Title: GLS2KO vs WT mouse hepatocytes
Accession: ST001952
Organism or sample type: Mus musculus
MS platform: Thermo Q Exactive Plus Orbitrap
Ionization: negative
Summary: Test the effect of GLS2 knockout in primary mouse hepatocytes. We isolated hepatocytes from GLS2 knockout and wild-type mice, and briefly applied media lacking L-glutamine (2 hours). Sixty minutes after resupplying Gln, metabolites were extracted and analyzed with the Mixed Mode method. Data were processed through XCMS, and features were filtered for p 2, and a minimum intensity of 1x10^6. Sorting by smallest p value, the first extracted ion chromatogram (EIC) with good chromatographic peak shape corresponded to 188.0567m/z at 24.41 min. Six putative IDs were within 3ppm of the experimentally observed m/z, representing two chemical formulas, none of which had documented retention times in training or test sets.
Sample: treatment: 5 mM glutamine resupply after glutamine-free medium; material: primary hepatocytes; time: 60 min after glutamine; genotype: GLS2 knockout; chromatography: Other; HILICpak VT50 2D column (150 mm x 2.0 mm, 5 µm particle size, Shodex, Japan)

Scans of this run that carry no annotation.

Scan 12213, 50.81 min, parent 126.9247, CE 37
[126.905, 100],[127.051, 1]

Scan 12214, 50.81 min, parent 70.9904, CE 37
[53.513, 100],[58.339, 89],[62.478, 85]

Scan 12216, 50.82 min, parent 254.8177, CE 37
[126.905, 100],[254.818, 13]

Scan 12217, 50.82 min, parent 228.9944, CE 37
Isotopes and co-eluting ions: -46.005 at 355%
[58.667, 13],[59.566, 14],[71.176, 100],[84.186, 15],[97.383, 24],[133.011, 15]
[141.234, 15],[193.113, 17],[203.146, 16]

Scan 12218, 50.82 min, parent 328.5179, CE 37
[126.905, 100]

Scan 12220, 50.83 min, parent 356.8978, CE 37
[126.905, 100]

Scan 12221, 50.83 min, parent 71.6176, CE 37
[64.120, 100]

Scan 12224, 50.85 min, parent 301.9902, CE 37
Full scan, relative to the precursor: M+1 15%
[126.905, 100]

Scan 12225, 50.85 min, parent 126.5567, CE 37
[126.905, 100]

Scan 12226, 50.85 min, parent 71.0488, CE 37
[53.922, 94],[59.620, 100],[65.341, 93]

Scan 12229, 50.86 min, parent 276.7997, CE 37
[126.905, 100],[276.800, 89]

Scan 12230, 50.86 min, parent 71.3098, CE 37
[50.239, 89],[50.635, 100],[55.750, 96],[59.545, 89],[60.162, 85],[60.839, 81]
[61.199, 85],[63.254, 82],[63.961, 83],[64.220, 85],[64.299, 81],[65.364, 84]
[65.889, 82],[68.195, 91]

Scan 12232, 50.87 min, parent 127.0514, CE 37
[126.905, 100]

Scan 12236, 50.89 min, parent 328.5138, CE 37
[126.905, 100]

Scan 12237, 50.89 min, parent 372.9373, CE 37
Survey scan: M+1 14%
[72.395, 4],[126.905, 100]

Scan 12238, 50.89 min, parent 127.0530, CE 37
[126.905, 100]

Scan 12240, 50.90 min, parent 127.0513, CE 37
[126.905, 100]

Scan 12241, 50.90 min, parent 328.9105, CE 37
[126.905, 100]

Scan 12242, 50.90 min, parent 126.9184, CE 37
[126.905, 100],[127.052, 1]

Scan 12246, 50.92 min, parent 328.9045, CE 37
[126.905, 100]

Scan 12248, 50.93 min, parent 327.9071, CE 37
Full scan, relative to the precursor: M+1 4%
[126.905, 100]

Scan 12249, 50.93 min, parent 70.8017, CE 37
[51.324, 100],[52.072, 86],[66.917, 94]

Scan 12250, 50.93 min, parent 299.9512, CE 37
[98.949, 7],[126.905, 100],[254.818, 5]

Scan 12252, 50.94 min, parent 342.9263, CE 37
[126.905, 100]

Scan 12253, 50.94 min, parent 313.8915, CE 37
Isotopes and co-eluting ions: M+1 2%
[98.949, 6],[126.905, 100]

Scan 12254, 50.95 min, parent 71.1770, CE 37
[55.368, 97],[67.630, 100]

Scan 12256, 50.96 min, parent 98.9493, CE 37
[82.954, 4],[98.949, 100]

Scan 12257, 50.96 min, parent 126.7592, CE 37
[126.905, 100]

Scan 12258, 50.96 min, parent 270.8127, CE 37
[126.905, 100]

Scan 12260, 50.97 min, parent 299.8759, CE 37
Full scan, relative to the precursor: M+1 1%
[98.949, 7],[126.905, 100],[254.818, 4]

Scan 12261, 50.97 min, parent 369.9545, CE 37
[126.905, 100]

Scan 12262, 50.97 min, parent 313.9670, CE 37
[98.949, 6],[126.905, 100]

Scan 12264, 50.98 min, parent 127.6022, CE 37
[70.755, 100],[116.067, 13]

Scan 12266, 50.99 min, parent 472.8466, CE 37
[54.732, 11],[74.714, 10],[95.448, 9],[126.905, 100],[207.993, 11],[469.799, 10]

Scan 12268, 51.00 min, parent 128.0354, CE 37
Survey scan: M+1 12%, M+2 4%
[53.238, 5],[71.313, 31],[84.588, 6],[91.781, 6],[96.583, 5],[97.389, 7]
[102.032, 5],[107.756, 6],[128.036, 100]

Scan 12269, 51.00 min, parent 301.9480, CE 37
[100.946, 9],[126.905, 100]

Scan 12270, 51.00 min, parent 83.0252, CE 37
[68.218, 7],[70.504, 6],[83.025, 100]

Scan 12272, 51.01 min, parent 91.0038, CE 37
[54.620, 71],[61.885, 77],[72.394, 100],[72.397, 82],[74.671, 88],[81.804, 73]

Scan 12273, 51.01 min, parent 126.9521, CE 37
[126.905, 100],[127.051, 1]

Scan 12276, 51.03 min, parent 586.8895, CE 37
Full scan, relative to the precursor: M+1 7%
[71.108, 6],[71.112, 12],[97.382, 6],[126.905, 100]

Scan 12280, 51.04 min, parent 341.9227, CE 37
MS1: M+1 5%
[126.905, 100]

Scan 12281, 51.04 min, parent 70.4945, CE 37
[62.005, 100]

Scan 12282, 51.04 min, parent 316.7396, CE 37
[126.906, 23],[161.946, 3],[287.701, 3],[316.740, 100]

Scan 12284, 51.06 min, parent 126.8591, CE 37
[126.905, 100]

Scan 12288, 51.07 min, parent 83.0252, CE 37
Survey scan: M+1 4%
[53.763, 66],[62.794, 64],[72.976, 100]

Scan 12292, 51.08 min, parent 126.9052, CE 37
[126.905, 100]

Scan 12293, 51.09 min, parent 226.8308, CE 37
[55.935, 3],[58.281, 3],[72.109, 5],[72.112, 4],[79.685, 4],[99.926, 35]
[107.383, 3],[116.672, 3],[226.831, 100]

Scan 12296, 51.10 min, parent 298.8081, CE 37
[52.581, 10],[65.721, 12],[71.030, 77],[97.384, 15],[126.906, 100],[242.145, 13]

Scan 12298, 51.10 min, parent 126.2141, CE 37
[66.413, 100]

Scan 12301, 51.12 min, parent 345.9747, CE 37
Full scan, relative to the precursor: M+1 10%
[71.054, 97],[80.933, 14],[100.946, 100],[156.170, 16],[188.199, 19]

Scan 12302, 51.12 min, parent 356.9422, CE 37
[126.905, 100]

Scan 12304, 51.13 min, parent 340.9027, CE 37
[62.652, 5],[72.784, 5],[72.787, 6],[82.409, 5],[126.905, 100],[151.110, 6]
[221.482, 5],[254.690, 5],[331.419, 5]

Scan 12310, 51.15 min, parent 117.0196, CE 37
[73.030, 100],[74.056, 14],[117.020, 17]

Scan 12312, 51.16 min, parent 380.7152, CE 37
[126.905, 100],[380.715, 13]

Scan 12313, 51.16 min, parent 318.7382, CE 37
[92.115, 5],[94.056, 5],[95.872, 5],[107.925, 5],[126.905, 13],[223.180, 6]
[318.739, 100]

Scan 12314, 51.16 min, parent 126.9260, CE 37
[126.905, 100]

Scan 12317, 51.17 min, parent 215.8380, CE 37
[72.290, 7],[78.237, 5],[91.497, 5],[98.312, 5],[126.905, 54],[128.877, 5]
[215.838, 100]

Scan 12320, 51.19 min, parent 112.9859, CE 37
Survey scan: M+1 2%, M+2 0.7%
[68.996, 100]

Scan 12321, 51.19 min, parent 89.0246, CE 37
[72.390, 41],[85.133, 26],[89.025, 100]

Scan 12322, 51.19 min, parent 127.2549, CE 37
[126.905, 100],[127.049, 1]

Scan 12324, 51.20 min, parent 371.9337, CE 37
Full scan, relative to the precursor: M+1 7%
[126.905, 100]

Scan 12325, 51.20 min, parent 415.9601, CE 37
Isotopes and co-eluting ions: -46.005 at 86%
[126.905, 100]

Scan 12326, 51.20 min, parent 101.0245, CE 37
[84.951, 100]

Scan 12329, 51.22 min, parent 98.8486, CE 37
[82.954, 100]

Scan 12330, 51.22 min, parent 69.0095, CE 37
[58.280, 48],[69.010, 100]

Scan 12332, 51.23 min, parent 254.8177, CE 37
[126.905, 100],[254.818, 9]

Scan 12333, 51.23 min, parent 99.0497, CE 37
[82.954, 100]

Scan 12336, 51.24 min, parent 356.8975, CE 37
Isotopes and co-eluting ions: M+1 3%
[126.905, 100]

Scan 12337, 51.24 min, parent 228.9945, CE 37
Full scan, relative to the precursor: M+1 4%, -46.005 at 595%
[68.156, 96],[72.580, 99],[74.526, 100],[161.352, 85]

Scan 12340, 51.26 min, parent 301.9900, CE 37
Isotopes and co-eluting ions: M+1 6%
[126.905, 100]

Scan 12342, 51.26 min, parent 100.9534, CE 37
[84.951, 100]

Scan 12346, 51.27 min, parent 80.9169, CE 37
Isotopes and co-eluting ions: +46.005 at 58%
[50.734, 2],[59.244, 2],[64.821, 2],[74.714, 2],[80.917, 100]

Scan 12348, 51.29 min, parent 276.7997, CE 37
[126.905, 100],[276.800, 98]

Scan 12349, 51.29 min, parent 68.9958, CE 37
[64.219, 27],[68.996, 100]

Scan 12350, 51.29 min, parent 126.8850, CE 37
[126.905, 100],[127.052, 1]

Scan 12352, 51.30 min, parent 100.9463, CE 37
[84.951, 4],[100.946, 100]

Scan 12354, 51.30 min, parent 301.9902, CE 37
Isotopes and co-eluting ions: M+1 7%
[52.183, 5],[55.323, 4],[64.752, 5],[67.789, 5],[109.522, 4],[110.864, 4]
[126.905, 100],[143.313, 5],[148.337, 5]

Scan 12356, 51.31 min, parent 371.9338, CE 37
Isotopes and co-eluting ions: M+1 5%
[126.905, 100]

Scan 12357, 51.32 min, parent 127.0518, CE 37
[126.905, 100],[127.050, 1]

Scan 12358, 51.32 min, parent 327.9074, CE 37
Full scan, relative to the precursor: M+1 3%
[98.950, 13],[126.905, 100]

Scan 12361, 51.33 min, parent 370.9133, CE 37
[126.905, 100]

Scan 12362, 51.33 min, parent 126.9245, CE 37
[126.905, 100],[127.049, 1]

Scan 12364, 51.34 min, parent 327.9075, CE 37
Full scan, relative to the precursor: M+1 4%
[126.905, 100]

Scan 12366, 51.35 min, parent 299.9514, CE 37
[98.949, 22],[126.905, 100]

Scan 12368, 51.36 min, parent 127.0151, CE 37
[126.905, 100]

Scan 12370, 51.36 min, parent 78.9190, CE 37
[62.929, 2],[78.919, 100]

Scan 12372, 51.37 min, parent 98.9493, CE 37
[82.954, 4],[98.949, 100]

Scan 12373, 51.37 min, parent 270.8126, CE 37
[126.905, 100]

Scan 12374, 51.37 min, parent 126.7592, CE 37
[126.905, 100]

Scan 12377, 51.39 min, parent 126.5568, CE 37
[126.905, 100],[127.050, 1]

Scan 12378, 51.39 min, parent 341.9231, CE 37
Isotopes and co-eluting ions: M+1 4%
[71.410, 5],[71.813, 5],[74.117, 5],[116.163, 6],[126.284, 5],[126.530, 5]
[126.905, 100],[175.502, 5],[210.280, 6],[231.927, 6],[255.309, 6]
